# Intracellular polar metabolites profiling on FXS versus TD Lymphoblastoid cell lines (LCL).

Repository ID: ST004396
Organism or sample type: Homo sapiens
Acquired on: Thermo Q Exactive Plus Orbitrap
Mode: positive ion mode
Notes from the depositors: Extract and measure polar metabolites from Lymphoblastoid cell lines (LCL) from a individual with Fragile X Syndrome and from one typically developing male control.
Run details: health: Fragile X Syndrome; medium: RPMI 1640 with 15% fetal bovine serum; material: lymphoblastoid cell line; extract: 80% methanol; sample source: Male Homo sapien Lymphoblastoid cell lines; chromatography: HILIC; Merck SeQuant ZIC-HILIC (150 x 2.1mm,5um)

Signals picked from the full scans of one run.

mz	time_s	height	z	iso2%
205.154	127	2.4e5	-	-
241.164	127	2.3e5	-	-
188.128	127	2.1e5	-	-
350.217	127	2.0e5	-	-
749.623	127	2.0e5	-	-
167.107	127	2.0e5	-	-
302.196	127	1.9e5	-	-
800.614	127	1.9e5	-	-
193.159	127	1.9e5	-	-
251.200	127	1.9e5	-	-
191.128	127	1.9e5	-	-
315.180	127	1.8e5	-	-
797.624	127	1.8e5	1	-
732.587	127	1.8e5	1	-
111.081	127	1.7e5	-	-
246.170	127	1.7e5	-	-
161.128	127	1.6e5	-	-
816.643	127	1.6e5	-	-
419.169	127	1.5e5	-	-
320.207	127	1.5e5	-	-
482.324	127	1.4e5	-	-
376.233	127	1.3e5	-	-
193.122	127	1.3e5	-	-
254.211	127	1.3e5	-	-
175.148	127	1.3e5	-	-
287.221	127	1.2e5	-	-
775.639	127	1.2e5	-	-
862.626	127	1.1e5	-	-
71.051	127	1.1e5	-	-
731.606	127	1.0e5	-	-
153.139	127	9.7e4	-	-
239.164	127	9.6e4	-	-
214.180	129	3.1e5	-	-
272.222	129	2.5e5	-	-
273.253	129	2.5e5	-	-
403.175	129	2.2e5	-	-
211.133	129	2.1e5	-	-
169.086	129	2.0e5	-	-
291.116	129	2.0e5	-	-
211.169	129	1.9e5	-	-
